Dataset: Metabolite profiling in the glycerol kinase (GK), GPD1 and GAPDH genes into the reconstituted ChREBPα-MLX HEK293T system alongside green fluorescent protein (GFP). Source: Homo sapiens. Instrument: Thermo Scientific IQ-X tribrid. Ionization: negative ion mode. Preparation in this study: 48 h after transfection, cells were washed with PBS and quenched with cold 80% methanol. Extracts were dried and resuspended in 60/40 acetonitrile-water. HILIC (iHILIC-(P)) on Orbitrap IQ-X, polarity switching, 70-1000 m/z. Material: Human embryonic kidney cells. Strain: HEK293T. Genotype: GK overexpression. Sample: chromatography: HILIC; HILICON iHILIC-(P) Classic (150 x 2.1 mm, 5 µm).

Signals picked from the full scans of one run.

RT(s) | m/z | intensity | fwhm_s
483 | 95.962 | 2.7e5 | 9
483 | 152.012 | 2.6e5 | 9
486 | 78.959 | 1.8e6 | 9
486 | 362.032 | 6.1e5 | 6
486 | 354.072 | 5.3e5 | 7
488 | 171.006 | 1.5e7 | 9
488 | 343.020 | 4.5e6 | 7
488 | 526.086 | 2.5e5 | 6
489 | 89.024 | 2.7e6 | 6
489 | 117.019 | 1.4e6 | 7
491 | 147.030 | 1.5e6 | 6
491 | 129.019 | 4.1e5 | 8
491 | 303.053 | 2.8e5 | 6
491 | 468.129 | 2.2e5 | 8
494 | 341.004 | 2.5e5 | 8
494 | 323.028 | 2.4e5 | 8
495 | 258.038 | 3.7e5 | 8
497 | 145.014 | 4.6e6 | 9
497 | 101.024 | 3.2e6 | 9
497 | 338.989 | 2.0e6 | 7
497 | 167.002 | 5.9e5 | 7
497 | 315.012 | 2.3e5 | 8
498 | 168.991 | 2.9e6 | 7
498 | 78.959 | 2.5e6 | 6
500 | 606.073 | 2.6e7 | 7
500 | 89.024 | 6.7e6 | 10
500 | 302.533 | 3.4e6 | 7
500 | 94.981 | 9.9e5 | 10
500 | 74.025 | 6.6e5 | 9
500 | 76.970 | 2.6e5 | 9
501 | 96.970 | 7.3e6 | 10
501 | 88.040 | 1.5e6 | 10
501 | 817.109 | 3.1e5 | 7
501 | 202.072 | 2.9e5 | 9
503 | 78.959 | 1.1e7 | 7
503 | 210.028 | 8.7e6 | 9
503 | 421.064 | 2.0e6 | 7
503 | 192.018 | 1.9e6 | 9
503 | 120.981 | 7.5e5 | 7
503 | 289.995 | 5.5e5 | 7
503 | 130.062 | 2.3e5 | 9
504 | 632.099 | 5.9e5 | 7
504 | 101.025 | 2.8e5 | 9
504 | 843.135 | 2.3e5 | 7
507 | 96.970 | 2.5e6 | 8
507 | 273.038 | 3.4e5 | 9
507 | 259.022 | 3.2e5 | 6
509 | 229.012 | 4.5e5 | 8
510 | 613.139 | 6.4e5 | 8
512 | 96.970 | 1.1e7 | 6
515 | 194.946 | 9.9e6 | 11
515 | 176.936 | 6.8e6 | 11
515 | 292.923 | 1.3e6 | 9
516 | 96.970 | 1.7e7 | 9
516 | 78.959 | 5.3e6 | 9
516 | 179.056 | 5.1e6 | 11
516 | 89.024 | 2.4e6 | 14
516 | 277.033 | 3.9e5 | 8
518 | 133.014 | 1.4e7 | 9
518 | 426.022 | 4.4e6 | 7
518 | 115.004 | 2.9e6 | 7
518 | 275.021 | 2.4e6 | 7
518 | 333.059 | 6.6e5 | 7
518 | 274.025 | 5.9e5 | 7
518 | 523.998 | 3.1e5 | 7
518 | 161.045 | 2.4e5 | 11
527 | 78.959 | 7.8e5 | 6
528 | 259.022 | 1.2e6 | 8
528 | 246.062 | 4.4e5 | 11
530 | 383.113 | 2.4e5 | 8
532 | 89.024 | 2.7e6 | 11
532 | 78.959 | 5.7e5 | 8
532 | 134.047 | 4.4e5 | 12
535 | 189.052 | 8.3e5 | 6
535 | 319.037 | 2.7e5 | 9
536 | 221.060 | 7.2e6 | 9
536 | 134.028 | 3.9e5 | 8
541 | 168.991 | 2.5e6 | 9
541 | 78.959 | 6.6e5 | 17
542 | 338.989 | 7.7e5 | 6
544 | 565.047 | 3.2e6 | 9
547 | 175.036 | 6.4e5 | 9
547 | 132.030 | 6.1e5 | 9
549 | 89.024 | 3.6e6 | 20
549 | 168.981 | 9.1e5 | 8
549 | 149.009 | 2.9e5 | 8
550 | 78.959 | 4.0e5 | 6
553 | 94.981 | 7.2e5 | 30
553 | 74.025 | 2.4e5 | 37
555 | 112.052 | 9.1e5 | 78
556 | 94.981 | 6.9e5 | 11
560 | 272.000 | 1.2e6 | 8
561 | 402.995 | 1.1e6 | 8
561 | 259.022 | 1.1e6 | 8
561 | 88.040 | 3.8e5 | 63
563 | 195.008 | 9.5e5 | 6
564 | 241.059 | 2.5e5 | 9
567 | 89.024 | 4.0e6 | 9
567 | 78.959 | 1.4e6 | 6
569 | 505.988 | 8.0e6 | 9
569 | 263.475 | 5.5e6 | 8
569 | 527.957 | 3.9e6 | 8
569 | 516.973 | 1.7e6 | 8
569 | 78.959 | 1.6e6 | 6
569 | 426.022 | 1.1e6 | 8
569 | 134.047 | 1.0e6 | 9
569 | 284.978 | 9.4e5 | 8
569 | 264.474 | 8.7e5 | 8
569 | 528.458 | 4.4e5 | 8
569 | 570.963 | 3.9e5 | 8
569 | 781.455 | 2.8e5 | 8
569 | 587.978 | 2.2e5 | 9
570 | 89.024 | 4.5e6 | 9
570 | 96.970 | 1.2e6 | 18
570 | 114.056 | 5.8e5 | 160
572 | 303.083 | 3.4e6 | 9
573 | 285.073 | 1.5e6 | 8
575 | 184.985 | 2.0e6 | 8
575 | 489.076 | 9.8e5 | 6
575 | 96.960 | 3.8e5 | 6
575 | 205.035 | 3.5e5 | 6
576 | 401.050 | 1.4e6 | 6
576 | 96.970 | 6.7e5 | 6
578 | 89.024 | 3.6e6 | 11
578 | 282.953 | 7.6e5 | 5
578 | 154.966 | 2.4e5 | 8
579 | 96.960 | 7.9e6 | 9
581 | 194.927 | 4.5e6 | 9
583 | 588.074 | 2.8e5 | 8
589 | 85.029 | 8.4e5 | 8
591 | 173.009 | 4.5e6 | 11
591 | 129.019 | 3.0e6 | 9
591 | 85.029 | 9.3e5 | 8
591 | 261.073 | 6.9e5 | 8
592 | 247.057 | 2.4e5 | 8
594 | 611.144 | 1.8e6 | 9
594 | 305.069 | 8.7e5 | 8
600 | 191.019 | 1.8e7 | 11
600 | 111.009 | 5.4e6 | 9
600 | 87.009 | 5.7e5 | 8
600 | 212.989 | 3.5e5 | 6
600 | 294.993 | 2.3e5 | 14
611 | 482.961 | 1.9e6 | 9
611 | 251.962 | 7.0e5 | 8
611 | 504.930 | 7.0e5 | 9
611 | 604.069 | 3.8e5 | 9
611 | 442.017 | 2.4e5 | 9
615 | 111.009 | 1.1e6 | 9
619 | 89.024 | 3.5e6 | 34
620 | 94.981 | 7.5e5 | 39
623 | 128.035 | 6.5e5 | 6
625 | 117.019 | 4.6e5 | 9
628 | 338.988 | 3.5e6 | 11
628 | 173.009 | 7.2e5 | 9
628 | 168.991 | 6.9e5 | 8
630 | 96.970 | 6.8e5 | 57
630 | 251.470 | 2.8e5 | 8
631 | 481.977 | 6.1e5 | 8
633 | 89.024 | 2.9e6 | 8
634 | 204.033 | 7.8e5 | 11
634 | 248.023 | 7.0e5 | 9
645 | 94.981 | 8.1e5 | 8
645 | 579.026 | 6.7e5 | 8
657 | 521.983 | 1.1e6 | 8
658 | 543.952 | 4.8e5 | 8
658 | 271.473 | 2.8e5 | 8
658 | 78.959 | 2.6e5 | 21
663 | 89.024 | 3.8e6 | 37
665 | 112.052 | 7.8e5 | 6
666 | 194.906 | 2.4e5 | 21
676 | 89.024 | 3.8e6 | 25
677 | 114.056 | 5.1e5 | 6
679 | 94.980 | 9.5e5 | 62
682 | 96.970 | 7.1e5 | 68
682 | 124.007 | 2.9e5 | 6
684 | 128.035 | 6.5e5 | 32
688 | 112.052 | 8.2e5 | 28
696 | 191.020 | 5.4e5 | 13
696 | 111.009 | 2.3e5 | 11
698 | 320.062 | 5.5e6 | 9
698 | 302.051 | 5.3e6 | 9
698 | 240.051 | 8.5e5 | 9
698 | 159.527 | 6.2e5 | 8
714 | 89.024 | 3.8e6 | 29
715 | 112.052 | 8.0e5 | 19
719 | 128.035 | 5.8e5 | 26
725 | 89.024 | 3.7e6 | 27
725 | 94.980 | 9.5e5 | 64
731 | 96.970 | 4.6e5 | 10
733 | 112.052 | 7.5e5 | 26
740 | 96.970 | 4.8e5 | 16
743 | 191.019 | 4.3e5 | 6
743 | 194.906 | 2.4e5 | 10
744 | 238.891 | 5.8e5 | 10
748 | 89.024 | 3.6e6 | 6
748 | 128.035 | 5.0e5 | 25
749 | 114.056 | 4.5e5 | 30
749 | 96.970 | 3.9e5 | 6
757 | 145.098 | 3.7e6 | 13
757 | 146.101 | 2.4e5 | 13
765 | 114.056 | 4.1e5 | 6
767 | 112.052 | 6.3e5 | 6
770 | 128.035 | 4.6e5 | 6
771 | 89.024 | 3.4e6 | 6
779 | 89.024 | 3.3e6 | 21
779 | 173.104 | 7.5e5 | 13
786 | 94.980 | 9.0e5 | 26
786 | 112.051 | 6.3e5 | 31
799 | 128.035 | 4.0e5 | 7
802 | 89.024 | 3.2e6 | 18
804 | 112.052 | 5.5e5 | 7
810 | 94.981 | 8.4e5 | 7
813 | 114.056 | 3.6e5 | 7
813 | 98.025 | 2.4e5 | 7
817 | 112.052 | 5.2e5 | 16
836 | 89.024 | 2.9e6 | 25
836 | 98.025 | 2.7e5 | 7
840 | 98.025 | 2.7e5 | 41
858 | 89.024 | 2.5e6 | 7
874 | 114.056 | 2.6e5 | 7
874 | 98.025 | 2.4e5 | 7
878 | 112.052 | 3.9e5 | 7
879 | 116.959 | 3.8e5 | 186
879 | 248.973 | 2.3e5 | 7
881 | 89.024 | 2.6e6 | 8
881 | 94.980 | 1.2e6 | 75
881 | 112.052 | 5.3e5 | 10
882 | 100.986 | 2.1e6 | 14
886 | 89.025 | 9.4e5 | 5
895 | 228.932 | 5.7e6 | 19
895 | 162.960 | 4.5e6 | 21
895 | 188.939 | 3.5e6 | 21
895 | 122.968 | 3.4e6 | 24
895 | 100.986 | 2.4e6 | 18
895 | 166.957 | 1.7e6 | 24
895 | 612.796 | 1.0e6 | 13
895 | 506.832 | 8.8e5 | 15
895 | 824.725 | 6.0e5 | 12
895 | 718.761 | 5.6e5 | 12
895 | 204.970 | 4.9e5 | 20
895 | 293.920 | 4.3e5 | 18
895 | 187.955 | 4.3e5 | 21
895 | 270.942 | 3.9e5 | 18
895 | 665.779 | 3.8e5 | 12
895 | 184.968 | 3.5e5 | 19
895 | 359.891 | 3.4e5 | 18
895 | 632.793 | 3.4e5 | 12
895 | 685.775 | 3.3e5 | 12
895 | 277.925 | 2.9e5 | 16
895 | 253.927 | 2.7e5 | 21
895 | 738.757 | 2.5e5 | 11
895 | 227.948 | 2.4e5 | 21
895 | 579.811 | 2.3e5 | 12
896 | 334.896 | 3.8e6 | 17
896 | 400.868 | 3.5e6 | 15
896 | 294.904 | 3.0e6 | 17
896 | 268.924 | 2.3e6 | 18
896 | 347.886 | 1.8e6 | 15
896 | 367.882 | 1.6e6 | 13
896 | 440.860 | 1.3e6 | 17
896 | 546.825 | 6.2e5 | 15
896 | 140.978 | 3.6e5 | 19
896 | 310.935 | 3.3e5 | 18
896 | 559.814 | 2.9e5 | 12
896 | 376.907 | 2.4e5 | 17
901 | 355.873 | 6.5e5 | 10
901 | 408.855 | 6.1e5 | 10
901 | 375.868 | 5.1e5 | 10
901 | 840.699 | 2.5e5 | 7
902 | 522.806 | 4.2e5 | 10
902 | 628.770 | 4.1e5 | 9
902 | 562.798 | 2.9e5 | 10
904 | 416.842 | 1.4e6 | 10
904 | 456.834 | 6.2e5 | 10
904 | 383.856 | 2.3e5 | 9
905 | 310.877 | 1.8e6 | 12
905 | 350.870 | 1.4e6 | 10
905 | 144.975 | 5.2e5 | 25
905 | 363.860 | 4.1e5 | 7
905 | 644.744 | 3.0e5 | 9
905 | 578.772 | 2.3e5 | 9
907 | 244.906 | 2.7e6 | 13
907 | 432.815 | 9.6e5 | 9
907 | 472.808 | 4.7e5 | 9
907 | 538.780 | 3.6e5 | 9
907 | 424.829 | 3.3e5 | 7
908 | 204.913 | 3.1e6 | 13
908 | 366.844 | 9.3e5 | 9
908 | 178.934 | 6.0e5 | 13
908 | 488.782 | 3.5e5 | 9
908 | 554.753 | 3.0e5 | 9
910 | 326.851 | 1.3e6 | 10
910 | 448.789 | 6.4e5 | 9
910 | 570.727 | 2.4e5 | 9
911 | 138.941 | 1.9e6 | 14
911 | 260.880 | 1.9e6 | 11
911 | 182.931 | 1.3e6 | 15
911 | 382.818 | 6.4e5 | 9
911 | 464.763 | 4.3e5 | 9
911 | 504.756 | 2.6e5 | 7
913 | 220.887 | 3.5e6 | 12
913 | 160.949 | 1.5e6 | 19
913 | 276.853 | 1.3e6 | 11
913 | 342.825 | 9.6e5 | 11
913 | 72.970 | 5.4e5 | 14
913 | 398.792 | 4.5e5 | 9
913 | 480.737 | 3.1e5 | 9
914 | 198.905 | 1.1e6 | 12
914 | 154.915 | 8.9e5 | 14
914 | 358.799 | 5.8e5 | 9
914 | 414.766 | 2.5e5 | 11
916 | 236.861 | 1.9e6 | 12
916 | 292.828 | 4.4e5 | 9
917 | 138.942 | 1.0e6 | 8
919 | 116.959 | 3.9e6 | 19
920 | 112.052 | 4.6e5 | 8
922 | 94.981 | 7.5e5 | 11
922 | 72.970 | 6.5e5 | 8
942 | 89.024 | 2.0e6 | 7
942 | 112.052 | 5.7e5 | 24
951 | 116.959 | 5.9e5 | 11
951 | 112.052 | 5.7e5 | 21
961 | 116.959 | 5.2e5 | 47
966 | 112.052 | 5.4e5 | 6
974 | 112.052 | 5.5e5 | 6
976 | 89.024 | 2.3e6 | 6
989 | 94.980 | 1.3e6 | 73
994 | 94.993 | 2.3e5 | 119
995 | 112.052 | 5.5e5 | 13
1000 | 89.024 | 2.3e6 | 7
1002 | 94.980 | 1.3e6 | 68
1008 | 116.959 | 4.2e5 | 28
1029 | 114.056 | 3.3e5 | 164
1031 | 116.960 | 3.6e5 | 7
1036 | 76.970 | 2.4e5 | 161
1037 | 112.052 | 5.4e5 | 55
1037 | 128.035 | 2.4e5 | 161
1041 | 116.960 | 3.5e5 | 11
1055 | 112.052 | 5.0e5 | 6
1059 | 116.959 | 3.7e5 | 28
1062 | 89.024 | 2.4e6 | 81
1062 | 94.981 | 1.2e6 | 6
1063 | 96.970 | 2.3e5 | 159
1070 | 112.052 | 5.3e5 | 18
